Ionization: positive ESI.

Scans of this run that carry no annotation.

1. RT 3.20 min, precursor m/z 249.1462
strong (15-100%): 249.145. weak (0-15%): 99.041,109.064,112.989,141.042,147.123,170.080,180.072,181.034,190.118,196.109,201.047,207.088,209.094,214.050,219.109,231.041,231.136.

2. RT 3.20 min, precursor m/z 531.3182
strong (15-100%): 89.058,133.085,177.111,221.139. weak (0-15%): 87.042,101.058,145.085,178.115,189.112,214.133,233.138,265.165,283.176,327.201,371.229,415.252,528.279,528.782.

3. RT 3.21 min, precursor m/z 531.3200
strong (15-100%): 89.058,133.085,177.112. weak (0-15%): 87.042,101.059,131.069,145.085,189.113,192.117,214.132,221.139,233.138,236.145,265.163,283.174,327.202,415.255,459.279.

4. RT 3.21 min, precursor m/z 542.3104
strong (15-100%): 89.058,133.085,177.113,542.314. weak (0-15%): 87.042,101.058,221.138,247.134,305.157,393.211,437.234,449.234,481.257,493.257,525.289,531.318,531.820,537.285.

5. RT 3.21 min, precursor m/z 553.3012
strong (15-100%): 550.293,553.301. weak (0-15%): 89.058,133.085,177.110,184.072,269.148,393.210,437.239,481.260,525.290,537.287,542.310,542.812,543.312,550.794,551.298,551.801.

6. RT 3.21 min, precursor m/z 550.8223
strong (15-100%): 89.058,133.086,177.111,437.235,481.259,525.283,539.830,542.310,542.812. weak (0-15%): 221.136,335.188,349.183,393.213,449.238,493.262,531.820,540.331,543.312.

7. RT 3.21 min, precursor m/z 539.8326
strong (15-100%): 89.058,133.086,177.112,531.318,531.822. weak (0-15%): 87.043,101.058,221.137,305.157,349.181,393.205,437.236,481.264,493.263,525.290,537.288,538.280,539.828.

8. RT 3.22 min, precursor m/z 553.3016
strong (15-100%): 550.294,553.302. weak (0-15%): 89.058,133.084,177.113,184.073,393.210,405.203,437.234,481.261,493.264,525.289,537.284,542.312,542.810,543.310,550.794,551.297.

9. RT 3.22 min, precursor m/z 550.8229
strong (15-100%): 89.058,133.085,177.111,525.290,531.318,540.335,542.310,542.814,543.312. weak (0-15%): 221.142,393.212,437.239,493.260,528.280,531.822,537.283,549.266,549.297.

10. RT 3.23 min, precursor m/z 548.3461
strong (15-100%): 89.058,133.084,177.112,481.260,525.294,539.836,542.313,542.812. weak (0-15%): 87.041,166.096,221.138,313.170,493.258,531.314,537.287,540.335,543.313,546.291.

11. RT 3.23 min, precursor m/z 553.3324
strong (15-100%): 89.058,133.085,177.112,221.138,550.295. weak (0-15%): 87.043,101.058,131.069,145.084,192.117,265.166,283.175,327.203,542.314,542.811,550.795,551.289,551.318.

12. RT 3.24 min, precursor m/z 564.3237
strong (15-100%): 89.058,133.085,177.113,437.234,481.259,564.324. weak (0-15%): 87.041,101.059,134.088,221.138,349.184,393.208,405.212,493.258,525.286,537.288,553.334,553.830.

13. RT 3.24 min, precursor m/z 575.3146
strong (15-100%): 572.306,572.813,575.314. weak (0-15%): 89.058,133.086,177.113,393.208,437.235,481.257,493.262,525.289,537.294,564.324,564.824,565.325,569.311,573.312,573.810.

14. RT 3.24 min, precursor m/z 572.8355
strong (15-100%): 89.057,133.085,177.112,437.236,481.264,553.336,553.835,561.846,564.323,564.826,565.323. weak (0-15%): 101.056,221.138,291.162,305.153,525.288,537.281,562.351.

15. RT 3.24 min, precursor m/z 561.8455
strong (15-100%): 87.042,89.058,133.085,177.113,393.209,481.262,525.286,553.329,553.833,561.850. weak (0-15%): 134.088,145.085,221.137,258.155,269.150,349.187,437.241,493.261.

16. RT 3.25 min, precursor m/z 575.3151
strong (15-100%): 572.307,575.314. weak (0-15%): 89.058,133.086,177.114,291.160,349.189,393.212,437.242,481.257,525.286,537.289,564.325,564.826,565.327,569.319,572.807,573.326.

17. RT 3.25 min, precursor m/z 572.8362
strong (15-100%): 89.059,133.085,177.113,393.212,481.258,525.286,553.333,562.349,564.323,564.824,565.326. weak (0-15%): 184.071,221.140,269.149,349.189,482.264,553.831,569.310.

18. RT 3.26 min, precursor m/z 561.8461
strong (15-100%): 89.058,133.085,177.111,481.264,553.331. weak (0-15%): 101.059,131.068,145.087,221.139,283.174,327.198,349.183,393.210,437.242,525.287,537.288,553.837,561.845.

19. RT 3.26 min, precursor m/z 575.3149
strong (15-100%): 564.323,572.306,575.314. weak (0-15%): 89.058,133.085,177.113,291.157,335.184,349.188,437.234,481.259,493.265,525.288,564.824,565.326,572.810,573.315,573.811.

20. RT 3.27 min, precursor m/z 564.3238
strong (15-100%): 89.058,133.085,177.114,221.140,481.263,564.322. weak (0-15%): 101.059,188.104,232.136,236.144,247.141,327.198,349.181,437.234,525.284,553.829,561.843,562.344.

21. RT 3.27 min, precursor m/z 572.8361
strong (15-100%): 87.043,89.058,101.059,133.086,177.111,221.139,561.840,564.323,564.824. weak (0-15%): 90.061,236.150,277.091,283.176,481.261,537.280,553.339,553.835,570.339.

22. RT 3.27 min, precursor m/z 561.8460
strong (15-100%): 87.043,89.058,133.088,173.117,177.109,188.103,221.140,313.173,349.182,393.221,437.239,438.240,449.238,481.263,525.288,537.281,560.292,561.841.

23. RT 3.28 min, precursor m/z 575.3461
strong (15-100%): 89.058,133.085,177.112,221.139. weak (0-15%): 87.042,101.058,145.085,175.096,192.117,239.149,258.158,265.164,302.185,327.204,371.223,415.257,564.327,572.304.

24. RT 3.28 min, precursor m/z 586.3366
strong (15-100%): 89.058,133.085,177.111,525.291,575.346,583.857,586.334. weak (0-15%): 101.059,221.138,265.165,269.148,280.171,291.159,437.235,449.233,481.258,575.848,584.365.

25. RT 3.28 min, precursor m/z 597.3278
strong (15-100%): 586.335,594.319,597.327. weak (0-15%): 89.058,133.086,177.113,305.155,349.179,393.217,437.233,481.260,525.287,581.315,586.838,587.337,594.823,595.337,595.826.

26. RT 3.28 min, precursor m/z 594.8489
strong (15-100%): 89.058,133.086,177.111,525.288,583.859,584.361,586.336,586.838,587.344. weak (0-15%): 134.089,184.074,221.140,349.180,393.213,481.260,569.315,575.347,593.276.

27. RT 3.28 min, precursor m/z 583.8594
strong (15-100%): 89.058,133.085,177.112,393.207,437.233,575.347,575.842,581.312. weak (0-15%): 87.043,221.137,265.166,291.155,349.185,481.260,525.291,537.288,569.316,583.859.

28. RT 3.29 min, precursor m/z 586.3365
strong (15-100%): 89.058,133.086,177.112,525.289,586.335. weak (0-15%): 101.058,131.069,134.090,145.087,269.149,283.173,349.182,393.204,481.262,575.344,575.850,583.862,584.361.

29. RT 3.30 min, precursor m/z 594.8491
strong (15-100%): 89.058,133.086,177.111,184.073,525.286,537.292,575.346,583.861,584.349,586.336,586.839,587.339,593.289,593.309. weak (0-15%): 335.186,349.186,437.238,569.318.

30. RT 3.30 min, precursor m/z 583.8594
strong (15-100%): 89.057,131.069,133.085,134.089,177.111,221.136,437.237,569.306,575.350,575.846,581.298,583.860. weak (0-15%): 254.140,288.687,481.262,493.278,537.289,582.303.

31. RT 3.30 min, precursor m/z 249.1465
strong (15-100%): 249.145. weak (0-15%): 83.048,85.065,93.066,94.067,95.082,111.048,137.061,143.107,159.122,163.070,173.082,176.075,191.131,193.122,204.093,217.059,220.101.

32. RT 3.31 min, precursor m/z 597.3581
strong (15-100%): 89.058,133.085,177.112,221.138,594.318. weak (0-15%): 87.041,134.087,145.085,184.072,189.111,236.144,239.149,265.165,371.230,586.338,586.834,594.825,595.334.

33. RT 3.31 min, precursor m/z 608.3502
strong (15-100%): 89.058,133.085,177.112,608.348. weak (0-15%): 87.043,101.059,221.138,265.164,393.211,437.236,449.236,481.255,525.285,537.286,569.314,597.359,605.881,606.374.

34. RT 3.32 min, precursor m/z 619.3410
strong (15-100%): 540.003,608.348,616.331,616.845,619.341. weak (0-15%): 89.058,133.084,267.941,311.945,331.952,393.969,413.975,415.973,475.993,477.989,558.014,608.854,617.339.

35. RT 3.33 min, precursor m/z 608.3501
strong (15-100%): 87.042,89.057,133.085,177.112,221.138,437.235,481.265,525.291,597.361,605.871,608.350. weak (0-15%): 232.134,265.164,393.211,449.230,597.856,605.303,606.374.

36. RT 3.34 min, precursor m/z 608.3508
strong (15-100%): 87.043,89.058,133.085,177.112,178.115,335.185,481.259,569.311,597.360,605.884,606.387,608.345. weak (0-15%): 261.124,267.152,269.145,387.139,597.854,606.314.

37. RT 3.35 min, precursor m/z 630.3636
strong (15-100%): 87.042,89.058,101.059,131.070,133.085,177.115,221.138,449.245,481.254,525.287,569.320,581.306,613.343,620.380,625.338,627.332,628.382,630.360.

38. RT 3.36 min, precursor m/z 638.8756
strong (15-100%): 89.057,133.087,144.077,177.111,181.054,221.134,393.215,619.360,627.886,628.392,628.893,630.369,630.866,631.366,636.393,637.305,637.344,638.871.

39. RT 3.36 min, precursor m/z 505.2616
strong (15-100%): 505.262. weak (0-15%): 89.059,130.021,133.088,133.100,166.086,181.052,277.106,295.117,301.145,332.656,344.161,443.257,467.248,473.241,497.286,503.188,503.254.

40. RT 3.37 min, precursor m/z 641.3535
strong (15-100%): 151.038,638.346,641.354. weak (0-15%): 89.059,133.084,177.114,184.072,313.089,331.155,613.353,630.366,630.866,631.365,638.862,639.236,639.285,639.363,639.843.

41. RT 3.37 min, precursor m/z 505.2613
strong (15-100%): 505.262. weak (0-15%): 87.042,89.059,91.074,133.084,183.106,185.085,203.107,229.044,245.142,284.115,371.125,444.264,447.221,487.316,489.266,503.238,503.273.

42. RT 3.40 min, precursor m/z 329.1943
strong (15-100%): 329.194. weak (0-15%): 93.028,93.069,107.084,119.088,123.080,141.091,145.101,167.108,169.092,209.058,210.065,228.105,286.972,293.179,295.188,309.179,327.145.

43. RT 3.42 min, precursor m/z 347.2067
strong (15-100%): 97.097,125.097,143.108,201.095,215.127,259.156,293.209,303.180,313.163,345.200,347.209. weak (0-15%): 149.096,169.121,173.099,187.138,197.122,268.124,280.822.

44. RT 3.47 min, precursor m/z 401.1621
strong (15-100%): 167.069,217.086,383.149,399.197. weak (0-15%): 97.063,111.079,125.096,133.085,173.093,245.140,247.096,271.099,309.170,330.131,331.118,339.121,351.126,384.162.

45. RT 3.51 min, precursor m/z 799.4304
strong (15-100%): 799.431. weak (0-15%): 89.058,133.092,165.060,169.086,201.112,407.201,421.249,435.242,449.256,451.220,465.239,467.264,754.425,795.463,796.426,796.491,797.414.

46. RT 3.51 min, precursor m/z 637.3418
strong (15-100%): 637.338. weak (0-15%): 133.084,155.072,177.123,184.074,230.140,245.141,263.079,305.149,383.198,435.161,449.201,523.247,591.337,619.348,634.399,635.338,635.406.

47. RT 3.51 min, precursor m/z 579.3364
strong (15-100%): 579.335. weak (0-15%): 89.060,109.063,166.088,181.047,244.078,393.203,405.169,408.208,482.273,558.307,560.372,561.293,576.311,576.382,576.645,577.260,577.306.

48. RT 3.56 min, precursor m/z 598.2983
strong (15-100%): 184.073,598.298. weak (0-15%): 124.999,185.074,595.332,596.341.

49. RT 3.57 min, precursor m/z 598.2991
strong (15-100%): 184.074,598.297. weak (0-15%): 89.058,124.997,133.089,185.077,187.134,595.335,596.326.

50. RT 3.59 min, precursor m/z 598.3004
strong (15-100%): 184.074,595.341,598.299. weak (0-15%): 86.094,89.057,124.999,133.087,167.071,177.112,185.072,287.145,565.315,595.826,596.337.

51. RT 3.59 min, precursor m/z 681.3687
strong (15-100%): 681.366. weak (0-15%): 133.087,176.040,184.073,215.127,227.106,265.102,265.136,351.213,352.217,365.189,493.255,498.244,678.345,679.247,679.323,679.362,679.865.

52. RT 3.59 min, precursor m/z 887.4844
strong (15-100%): 887.486. weak (0-15%): 89.058,284.085,417.263,451.270,465.218,469.239,500.122,694.760,713.413,714.408,786.229,824.434,841.468,842.478,867.465,883.524,885.488.

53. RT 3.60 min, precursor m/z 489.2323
strong (15-100%): 489.229. weak (0-15%): 89.059,119.081,133.082,135.042,144.076,149.053,177.114,188.104,232.129,233.065,237.149,271.125,319.140,474.483,487.213,487.246,487.301.

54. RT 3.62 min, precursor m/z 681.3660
strong (15-100%): 681.366. weak (0-15%): 123.047,133.085,184.080,185.078,205.054,207.051,215.128,323.193,351.214,383.152,493.259,663.345,678.392,678.427,678.704,679.348,679.396.

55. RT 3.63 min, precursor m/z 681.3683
strong (15-100%): 681.366. weak (0-15%): 216.131,267.157,275.130,351.213,352.216,379.212,429.195,467.674,470.187,490.104,493.259,532.309,661.384,677.402,678.343,678.358,679.357.

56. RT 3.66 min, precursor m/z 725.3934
strong (15-100%): 725.393. weak (0-15%): 89.059,216.130,347.243,363.215,379.218,392.237,395.231,429.522,501.206,537.288,608.369,663.563,710.401,721.442,722.402,722.437,723.407.

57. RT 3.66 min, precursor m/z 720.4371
strong (15-100%): 133.085,215.128,259.154,703.415,704.417,720.433. weak (0-15%): 89.060,177.055,177.109,241.140,260.159,294.141,303.169,353.086,368.206,381.229,433.250,705.427.

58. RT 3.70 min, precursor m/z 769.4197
strong (15-100%): 769.421. weak (0-15%): 165.022,215.132,216.132,231.061,241.048,267.159,322.116,427.200,443.165,581.322,612.323,730.440,748.440,765.474,766.412,766.480,767.411.

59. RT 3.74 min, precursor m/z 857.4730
strong (15-100%): 857.473. weak (0-15%): 133.085,215.129,216.130,438.252,451.265,511.181,669.365,836.489,837.500,853.455,853.515,854.457,854.528,855.457,855.535.

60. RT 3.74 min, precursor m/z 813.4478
strong (15-100%): 813.447. weak (0-15%): 133.089,183.105,215.131,216.124,227.135,259.158,262.110,405.190,425.249,439.193,625.346,717.242,792.458,809.495,810.502,811.416,811.490.
